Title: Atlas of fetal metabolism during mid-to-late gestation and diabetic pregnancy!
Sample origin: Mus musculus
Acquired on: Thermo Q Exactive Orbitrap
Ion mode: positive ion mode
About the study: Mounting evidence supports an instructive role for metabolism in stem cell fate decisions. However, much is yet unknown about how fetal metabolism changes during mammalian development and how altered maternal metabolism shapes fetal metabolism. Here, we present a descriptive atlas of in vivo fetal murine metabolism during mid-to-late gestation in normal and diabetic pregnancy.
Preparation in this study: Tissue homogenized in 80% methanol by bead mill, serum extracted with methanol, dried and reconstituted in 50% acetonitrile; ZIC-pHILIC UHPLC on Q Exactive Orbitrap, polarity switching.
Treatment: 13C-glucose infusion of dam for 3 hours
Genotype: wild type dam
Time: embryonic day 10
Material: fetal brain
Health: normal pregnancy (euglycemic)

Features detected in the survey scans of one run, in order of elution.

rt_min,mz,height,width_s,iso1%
11.46,220.924,2.3e4,80,-
11.46,185.128,2.3e4,28,-
11.46,158.922,1.8e4,83,-
11.46,714.808,1.5e4,28,-
11.46,303.920,9.9e3,53,-
11.46,322.964,8.3e3,49,-
11.46,404.285,8.1e3,24,-
11.46,242.906,7.0e3,45,-
11.46,118.091,5.4e3,48,-
11.51,203.006,6.2e4,90,12
11.51,341.002,2.4e4,28,-
11.51,362.984,1.3e4,32,-
11.51,625.003,7.8e3,14,-
11.51,297.915,7.5e3,73,-
11.58,598.066,9.7e4,21,35
11.58,357.248,8.6e4,28,18
11.58,212.130,6.7e4,25,-
11.58,603.022,3.3e4,17,-
11.58,179.128,2.3e4,28,-
11.58,405.008,2.2e4,21,-
11.58,262.906,2.1e4,83,-
11.58,358.029,1.9e4,21,-
11.58,601.075,1.6e4,14,-
11.58,604.086,1.4e4,17,-
11.58,174.160,1.3e4,38,-
11.58,239.932,1.2e4,63,-
11.58,190.131,1.1e4,25,-
11.58,240.170,9.3e3,76,-
11.58,311.198,7.3e3,28,-
11.58,392.286,7.0e3,45,-
11.58,186.911,6.8e3,38,-
11.58,137.132,6.3e3,70,-
11.58,279.092,5.4e3,21,-
11.58,204.159,5.2e3,35,-
11.64,144.101,2.3e4,112,-
11.64,161.134,1.2e4,25,-
11.64,545.962,1.1e4,28,-
11.64,182.023,8.8e3,97,-
11.64,157.028,8.1e3,104,-
11.64,171.120,5.5e3,49,-
11.69,523.996,1.4e5,28,21
11.69,372.215,1.2e5,21,15
11.69,183.110,5.5e4,25,-
11.69,563.975,3.5e4,32,38
11.69,243.157,2.6e4,25,-
11.69,281.086,2.0e4,25,-
11.69,162.125,2.0e4,24,-
11.69,586.992,2.0e4,28,-
11.69,164.128,1.8e4,28,-
11.69,205.092,1.8e4,25,-
11.69,643.940,1.3e4,32,-
11.69,218.149,1.1e4,25,-
11.69,527.006,1.1e4,24,-
11.69,665.923,9.2e3,17,-
11.69,206.055,6.1e3,63,-
11.75,545.979,2.5e4,24,-
11.75,242.998,2.3e4,63,-
11.75,562.992,2.2e4,28,-
11.75,581.002,1.4e4,28,-
11.75,188.139,1.4e4,24,-
11.75,244.033,1.3e4,80,-
11.75,585.958,1.2e4,28,-
11.75,300.890,1.0e4,73,-
11.75,303.068,1.0e4,17,-
11.75,116.107,8.6e3,52,-
11.75,193.001,8.5e3,77,-
11.75,154.990,7.6e3,80,-
11.81,164.930,4.7e4,80,-
11.81,254.160,1.3e4,32,-
11.81,221.017,1.0e4,83,-
11.81,180.086,7.7e3,52,-
11.81,354.022,6.5e3,45,-
11.81,314.178,6.0e3,59,-
11.87,201.972,2.5e4,66,-
11.87,161.149,1.6e4,28,-
11.87,144.927,1.4e4,59,-
11.87,180.903,9.9e3,70,-
11.87,205.004,9.0e3,73,-
11.87,410.030,8.7e3,80,-
11.87,202.921,8.3e3,42,-
11.87,216.122,7.1e3,86,-
11.87,212.033,6.8e3,52,-
11.87,250.179,6.5e3,77,-
11.87,143.048,6.3e3,45,-
11.87,113.071,5.6e3,59,-
11.93,487.212,4.4e4,24,19
11.93,128.953,3.2e4,59,-
11.93,217.949,2.4e4,83,-
11.93,256.058,1.6e4,59,-
11.93,120.972,1.6e4,59,-
11.93,163.032,1.3e4,63,-
11.93,222.920,1.2e4,63,-
11.93,198.000,9.7e3,59,-
11.93,203.955,9.0e3,48,-
11.93,253.179,7.0e3,63,-
11.93,338.341,6.4e3,42,-
11.93,200.200,6.3e3,63,-
11.93,290.033,5.8e3,31,-
11.93,218.101,5.7e3,31,-
11.93,193.143,5.4e3,35,-
11.98,142.948,1.3e5,86,-
11.98,325.159,1.2e5,28,12
11.98,261.120,3.0e4,52,-
11.98,347.141,2.6e4,28,-
11.98,122.006,2.4e4,66,-
11.98,223.954,2.2e4,59,-
11.98,186.944,1.4e4,52,-
11.98,297.960,9.3e3,45,-
11.98,183.974,8.9e3,52,-
11.98,277.094,8.5e3,31,-
11.98,405.198,8.2e3,48,-
11.98,165.070,7.6e3,31,-
11.98,509.194,7.6e3,21,-
11.98,96.957,6.2e3,17,-
11.98,227.200,5.7e3,38,-
11.98,302.916,5.7e3,24,-
12.04,197.016,1.3e4,87,-
12.04,260.010,1.2e4,86,-
12.04,274.056,1.1e4,52,-
12.04,219.983,9.4e3,59,-
12.04,162.906,7.2e3,17,-
12.04,421.321,5.5e3,21,-
12.04,201.123,5.2e3,17,-
12.10,193.094,3.5e4,59,-
12.10,275.090,1.6e4,59,-
12.10,209.068,1.4e4,38,-
12.10,168.946,1.1e4,45,-
12.10,162.929,1.0e4,59,-
12.10,173.128,7.8e3,73,-
12.10,291.067,7.4e3,52,-
12.10,274.175,7.1e3,24,-
12.16,244.226,6.2e3,46,-
12.21,250.050,7.3e4,129,-
12.21,84.081,4.8e4,14,-
12.21,231.068,2.3e4,27,-
12.21,266.078,2.3e4,27,-
12.21,311.034,1.9e4,17,-
12.21,289.040,1.9e4,20,-
12.21,249.066,1.6e4,17,-
12.21,111.117,6.1e3,35,-
12.27,251.134,6.1e4,43,-
12.27,289.052,6.0e4,20,-
12.27,209.074,4.7e4,27,-
12.27,267.112,3.9e4,43,-
12.27,267.058,3.5e4,20,-
12.27,169.133,1.9e4,593,-
12.27,435.144,1.9e4,33,-
12.27,387.028,1.6e4,14,-
12.33,191.076,2.5e5,23,7
12.33,212.059,1.3e5,69,-
12.33,185.068,1.0e5,17,-
12.33,337.181,9.5e4,17,-
12.33,147.100,8.2e4,14,-
12.33,267.071,7.7e4,20,-
12.33,147.122,5.8e4,26,-
12.33,359.163,5.3e4,17,-
12.33,337.168,3.7e4,20,-
12.33,331.164,3.7e4,29,-
12.33,212.074,3.7e4,24,-
12.33,435.157,3.6e4,17,-
12.33,226.085,3.4e4,43,-
12.33,423.181,3.1e4,46,-
12.33,413.175,2.8e4,17,-
12.33,483.273,2.4e4,13,-
12.33,353.146,2.1e4,20,-
12.33,369.055,1.7e4,23,-
12.33,345.048,1.7e4,17,-
12.33,402.163,1.6e4,17,-
12.33,429.140,1.5e4,20,-
12.33,261.191,1.5e4,24,-
12.33,457.139,1.5e4,17,-
12.33,212.340,1.1e4,62,-
12.33,129.066,1.1e4,107,-
12.33,447.345,1.1e4,157,-
12.33,241.085,9.7e3,130,-
12.33,246.242,9.2e3,41,-
12.33,377.160,8.9e3,17,-
12.33,196.117,8.5e3,52,-
12.33,221.073,7.9e3,27,-
12.33,353.206,7.6e3,48,-
12.38,147.107,3.0e5,26,-
12.38,315.199,2.1e5,17,15
12.38,147.065,2.0e5,20,7
12.38,129.102,1.2e5,26,11
12.38,147.120,1.1e5,23,-
12.38,315.186,1.1e5,23,22
12.38,147.138,1.0e5,26,-
12.38,212.105,8.9e4,142,-
12.38,147.088,8.3e4,26,-
12.38,147.097,7.3e4,16,-
12.38,340.188,5.7e4,29,-
12.38,413.163,5.6e4,17,-
12.38,147.136,5.6e4,29,-
12.38,461.291,5.4e4,13,-
12.38,210.108,5.0e4,43,-
12.38,212.137,3.8e4,30,-
12.38,204.134,3.8e4,26,-
12.38,477.269,3.3e4,13,-
12.38,112.076,3.0e4,26,-
12.38,212.118,2.7e4,37,-
12.38,207.050,2.6e4,20,-
12.38,207.091,2.5e4,40,-
12.38,559.267,2.2e4,16,-
12.38,250.121,2.0e4,20,-
12.38,511.152,1.9e4,14,-
12.38,629.378,1.8e4,13,-
12.38,475.168,1.7e4,26,-
12.38,335.185,1.5e4,16,-
12.38,253.132,1.4e4,23,-
12.38,150.076,1.3e4,152,-
12.38,225.089,1.3e4,33,-
12.38,279.100,1.1e4,464,-
12.38,529.321,1.0e4,16,-
12.38,153.127,9.5e3,149,-
12.38,213.123,9.4e3,34,-
12.38,242.157,8.7e3,447,-
12.38,172.169,8.4e3,65,-
12.38,187.132,8.0e3,34,-
12.38,330.178,7.7e3,23,-
12.38,226.179,7.5e3,38,-
12.38,197.153,7.4e3,65,-
12.44,147.106,2.7e5,23,-
12.44,147.118,2.4e5,26,-
12.44,191.102,2.4e5,29,7
12.44,147.159,2.4e5,13,8
12.44,147.117,1.7e5,26,-
12.44,147.104,1.1e5,27,-
12.44,213.094,8.7e4,56,-
12.44,147.102,6.4e4,27,-
12.44,212.176,4.9e4,16,-
12.44,317.217,4.6e4,29,-
12.44,399.143,3.5e4,113,-
12.44,192.159,2.9e4,32,-
12.44,285.068,1.3e4,43,-
12.44,130.125,1.3e4,20,-
12.44,358.130,1.1e4,16,-
12.44,177.054,1.1e4,483,-
12.44,150.058,1.1e4,27,-
12.44,150.026,1.1e4,100,-
12.44,252.137,9.4e3,36,-
12.44,146.117,8.2e3,139,-
12.44,136.075,7.4e3,76,-
12.49,147.161,1.7e5,20,11
12.49,212.063,8.6e4,36,-
12.49,276.195,5.1e4,586,-
12.49,216.631,3.7e4,26,-
12.49,130.102,2.7e4,23,-
12.49,712.261,2.4e4,22,-
12.49,332.184,1.6e4,159,-
12.49,238.179,1.4e4,336,-
12.49,130.091,1.4e4,13,-
12.49,211.847,1.2e4,49,-
12.49,610.121,1.1e4,19,-
12.49,131.083,1.0e4,26,-
12.49,287.220,1.0e4,96,-
12.49,174.149,8.9e3,87,-
12.49,137.132,8.9e3,16,-
12.49,200.200,8.4e3,26,-
12.49,331.001,8.3e3,108,-
12.49,188.091,8.1e3,123,-
12.54,147.091,2.4e5,26,9
12.54,490.163,1.7e5,19,24
12.54,304.065,1.6e5,19,13
12.54,212.127,1.6e5,36,-
12.54,339.102,6.5e4,19,-
12.54,789.249,5.8e4,13,33
12.54,276.070,5.5e4,19,-
12.54,512.145,4.6e4,22,-
12.54,194.044,3.8e4,19,-
12.54,286.054,3.4e4,19,-
12.54,322.139,3.2e4,19,-
12.54,258.060,2.7e4,19,-
12.54,533.163,2.6e4,16,-
12.54,636.254,2.5e4,16,-
12.54,385.243,2.4e4,26,-
12.54,679.267,2.1e4,16,-
12.54,173.080,2.1e4,563,-
12.54,173.109,1.9e4,43,-
12.54,74.024,1.7e4,56,-
12.54,384.219,1.3e4,46,-
12.54,115.095,1.3e4,404,-
12.54,734.242,1.1e4,16,-
12.54,118.072,8.6e3,484,-
12.54,324.062,7.4e3,16,-
12.60,212.090,2.4e5,36,-
12.60,665.126,1.7e5,16,28
12.60,555.145,1.0e5,22,21
12.60,360.031,8.9e4,19,14
12.60,660.170,7.1e4,13,-
12.60,174.123,6.4e4,22,-
12.60,212.054,3.9e4,32,-
12.60,425.138,3.9e4,19,-
12.60,147.076,3.5e4,154,-
12.60,506.127,2.4e4,19,-
12.60,353.118,2.0e4,16,-
12.60,432.254,1.8e4,19,-
12.60,251.159,1.7e4,26,-
12.60,147.080,1.4e4,30,-
12.60,186.123,1.4e4,86,-
12.60,492.138,1.2e4,16,-
12.60,184.133,8.5e3,276,-
12.60,201.123,8.1e3,16,-
12.60,134.081,7.2e3,317,-
12.65,366.039,5.9e4,26,-
12.65,212.013,4.3e4,26,-
12.65,385.071,3.2e4,26,-
12.65,212.078,2.6e4,60,-
12.65,401.048,1.9e4,19,-
12.65,811.224,1.8e4,13,-
12.65,229.154,1.6e4,63,-
12.65,407.053,1.6e4,19,-
12.65,262.143,1.2e4,289,-
12.65,282.220,1.2e4,555,-
12.65,388.021,1.1e4,23,-
12.65,274.273,1.0e4,102,-
12.65,117.102,9.1e3,327,-
12.65,394.188,8.5e3,98,-
12.65,380.170,8.1e3,46,-
12.65,229.073,7.2e3,33,-
12.71,212.115,4.0e4,26,-
12.71,212.109,3.2e4,66,-
12.71,212.051,3.1e4,32,-
12.71,464.016,1.7e4,26,-
12.71,128.082,8.7e3,107,-
12.76,70.065,2.2e4,13,-
12.76,289.040,1.7e4,13,-
12.76,124.041,1.5e4,142,-
12.76,363.045,1.5e4,43,-
12.76,367.133,1.4e4,19,-
12.76,249.066,1.3e4,29,-
12.76,166.097,1.0e4,200,-
12.76,236.112,9.7e3,32,-
12.76,353.205,8.5e3,40,-
12.76,226.107,7.6e3,13,-
12.81,175.142,1.9e5,43,-
12.81,277.198,1.2e4,238,-
12.81,311.034,1.1e4,13,-
12.81,229.199,9.7e3,387,-
12.81,217.081,8.9e3,385,-
12.81,187.107,8.6e3,64,-
12.87,175.181,1.2e5,30,7
12.87,175.055,1.2e5,26,-
12.87,175.129,7.6e4,37,-
12.87,186.148,1.6e4,460,-
12.87,365.187,1.6e4,16,-
12.87,87.079,1.1e4,26,-
12.87,202.107,1.1e4,102,-
12.87,213.064,1.1e4,91,-
12.92,175.093,2.7e5,33,8
12.92,175.125,2.0e5,30,-
12.92,175.150,1.1e5,13,-
12.92,175.131,6.0e4,23,-
12.92,130.097,3.3e4,33,-
12.92,195.064,1.2e4,190,-
12.92,180.101,1.2e4,156,-
12.92,200.164,1.2e4,447,-
12.92,392.286,1.1e4,108,-
12.92,169.085,8.3e3,304,-
12.92,211.169,8.2e3,324,-
12.92,145.097,8.2e3,287,-
12.92,339.028,8.1e3,17,-
12.92,187.132,7.8e3,20,-
12.98,158.092,2.2e5,30,7
12.98,219.082,1.4e5,26,9
12.98,349.229,1.1e5,17,-
12.98,219.108,8.2e4,30,-
12.98,238.114,7.4e4,30,14
12.98,70.065,6.0e4,26,-
12.98,371.211,5.2e4,17,-
12.98,213.074,3.7e4,23,-
12.98,317.058,3.2e4,26,-
12.98,284.196,2.7e4,33,-
12.98,165.067,2.4e4,396,-
12.98,179.090,2.2e4,30,-
12.98,235.056,1.8e4,20,-
12.98,393.193,1.7e4,13,-
12.98,368.195,1.7e4,26,-
12.98,447.345,1.2e4,37,-
12.98,186.112,1.2e4,296,-
12.98,73.063,1.1e4,26,-
12.98,187.096,1.1e4,126,-
12.98,279.093,9.4e3,23,-
12.98,191.127,9.2e3,64,-
12.98,295.118,9.0e3,23,-
12.98,182.117,9.0e3,71,-
12.98,183.137,7.9e3,204,-
12.98,421.320,7.7e3,317,-
12.98,415.209,7.4e3,79,-
13.03,175.058,1.3e5,33,6
13.03,257.152,1.2e5,30,8
13.03,137.070,8.2e4,13,-
13.03,295.077,7.1e4,26,-
13.03,175.106,5.0e4,37,-
13.03,175.153,4.2e4,13,-
13.03,237.080,3.9e4,26,-
13.03,254.091,2.9e4,30,-
13.03,179.063,2.9e4,596,-
13.03,317.046,1.9e4,23,-
13.03,259.074,1.8e4,20,-
13.03,157.108,1.8e4,26,-
